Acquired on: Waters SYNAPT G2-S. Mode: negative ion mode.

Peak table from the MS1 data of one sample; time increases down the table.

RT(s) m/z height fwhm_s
252 521.958 9.6e2 6
252 357.985 9.1e2 5
252 285.986 8.2e2 6
252 447.954 7.9e2 14
252 317.997 7.8e2 5
252 178.051 7.5e2 9
252 583.928 6.5e2 7
252 161.046 5.6e2 6
252 134.062 5.1e2 4
253 219.027 3.2e3 11
253 151.040 2.6e3 8
253 308.997 2.1e3 13
253 402.055 1.8e3 4
253 188.035 1.4e3 4
253 444.971 1.3e3 8
253 280.998 1.2e3 5
253 173.022 1.1e3 7
253 424.038 1.0e3 5
253 512.957 8.0e2 8
253 144.045 6.0e2 7
253 147.033 5.8e2 7
253 234.991 4.9e2 11
253 380.074 4.7e2 5
253 302.979 4.5e2 8
255 241.009 1.8e3 7
255 376.983 1.4e3 7
255 203.002 1.3e3 9
255 369.032 1.3e3 5
255 227.140 1.1e3 17
255 370.966 8.3e2 6
255 347.050 7.6e2 5
255 134.047 7.2e2 5
255 438.954 7.2e2 15
255 506.940 5.9e2 4
256 295.127 6.7e2 18
256 260.105 4.7e2 8
257 261.086 5.7e2 9
257 211.059 4.6e2 9
258 256.064 9.7e2 6
258 368.974 4.3e2 11
259 213.964 3.0e3 7
259 233.000 6.8e2 14
260 168.989 1.2e3 22
260 300.987 6.0e2 11
260 212.021 4.9e2 11
260 211.908 4.9e2 7
261 272.021 4.7e2 16
262 329.067 7.5e2 8
262 309.095 5.2e2 8
262 306.918 4.9e2 9
263 307.085 2.0e3 6
263 261.028 6.4e2 7
263 308.097 4.3e2 9
264 131.072 1.7e3 8
264 285.123 6.6e2 7
264 436.959 4.8e2 13
264 403.021 4.8e2 7
264 329.016 4.5e2 6
264 471.008 4.3e2 7
264 267.046 4.2e2 6
266 181.048 2.7e3 9
266 199.058 2.7e3 9
266 159.066 1.0e3 7
266 249.036 9.1e2 10
266 335.033 7.8e2 8
266 285.132 7.7e2 5
266 353.033 6.5e2 11
266 288.095 5.5e2 6
266 97.067 5.2e2 4
266 213.038 5.1e2 5
267 196.062 7.7e2 5
268 446.904 9.3e2 71
270 289.885 1.4e3 225
270 224.938 7.7e2 74
270 582.878 6.0e2 56
270 654.841 5.2e2 6
270 407.849 4.3e2 32
271 575.025 6.1e2 3
271 273.127 5.0e2 6
272 460.069 6.5e2 6
272 397.186 6.2e2 5
273 520.909 1.4e3 112
273 239.903 8.9e2 159
273 617.288 5.3e2 4
274 401.204 6.7e2 6
274 195.913 5.9e2 53
275 187.007 8.2e2 10
275 331.118 7.4e2 6
277 131.062 7.4e2 13
277 219.027 5.4e2 7
277 121.029 5.3e2 6
277 524.884 4.2e2 21
278 308.997 4.8e2 8
278 241.010 4.4e2 12
278 330.914 4.3e2 21
279 384.934 2.2e3 168
280 435.127 4.8e2 8
280 165.057 4.3e2 5
281 168.989 1.9e3 39
281 332.123 6.7e2 5
281 354.106 6.0e2 4
281 656.883 5.1e2 24
281 330.881 5.0e2 11
282 333.133 3.4e3 5
282 355.116 2.0e3 5
282 482.126 1.3e3 4
282 272.879 4.2e2 13
283 242.943 2.8e3 227
283 430.158 1.0e3 5
283 464.147 6.4e2 7
283 262.074 5.9e2 6
284 518.868 8.8e2 76
284 244.887 4.7e2 26
285 375.131 9.1e2 3
286 586.855 6.8e2 30
288 214.049 7.6e2 200
290 369.123 1.1e3 5
290 433.113 9.0e2 7
291 421.144 3.3e3 7
291 489.132 2.3e3 7
291 557.119 1.6e3 8
291 625.106 9.3e2 7
291 343.128 8.3e2 5
291 376.180 7.2e2 4
291 693.093 6.6e2 3
291 437.110 5.8e2 6
291 619.086 4.7e2 4
292 536.206 2.1e3 4
293 102.957 5.8e2 34
293 317.997 5.7e2 6
293 347.113 4.8e2 8
294 159.032 1.1e3 5
294 311.980 1.1e3 5
294 250.009 9.9e2 5
294 243.993 8.8e2 5
294 182.023 8.7e2 4
294 385.984 7.1e2 6
294 308.939 5.1e2 5
294 228.028 5.0e2 6
295 422.137 5.6e2 5
296 348.086 1.0e3 6
296 414.919 8.0e2 3
296 299.150 5.7e2 7
296 335.058 5.3e2 9
296 370.067 4.9e2 3
296 392.937 4.5e2 9
300 207.012 3.2e3 13
300 466.128 5.6e2 8
301 588.241 1.1e3 7
301 483.982 1.0e3 9
301 227.128 4.7e2 11
302 348.007 3.5e3 5
302 212.032 3.2e3 4
302 415.994 1.5e3 5
302 274.003 1.4e3 5
302 551.968 9.7e2 7
302 144.045 9.5e2 10
302 341.990 8.8e2 8
302 409.978 7.5e2 7
302 361.140 7.0e2 4
302 619.956 5.6e2 4
302 131.038 5.4e2 15
302 289.109 5.2e2 8
302 447.053 5.1e2 4
303 349.165 9.0e2 12
303 289.113 8.3e2 7
303 240.911 6.8e2 6
303 293.063 5.8e2 6
304 479.177 8.3e2 4
304 351.143 4.7e2 8
305 588.895 1.1e3 74
305 261.124 8.0e2 7
305 329.105 4.8e2 11
306 295.122 8.1e2 4
306 376.143 6.1e2 9
306 380.176 5.5e2 14
306 251.096 4.9e2 10
307 130.087 8.8e2 9
307 240.086 6.5e2 8
307 239.092 4.6e2 36
308 301.119 2.2e3 6
308 172.098 1.6e3 8
308 447.190 8.0e2 6
308 382.894 6.7e2 20
308 283.109 5.7e2 4
309 579.276 1.2e3 6
309 306.919 4.3e2 20
311 208.095 2.0e3 6
311 254.101 1.9e3 6
311 314.106 1.3e3 5
311 125.097 1.2e3 5
311 270.066 9.6e2 6
311 514.892 8.5e2 72
311 765.386 8.0e2 6
311 412.058 6.6e2 5
311 344.070 5.6e2 4
311 276.083 4.2e2 7
312 743.404 4.1e3 6
312 355.173 2.2e3 7
312 237.076 6.9e2 7
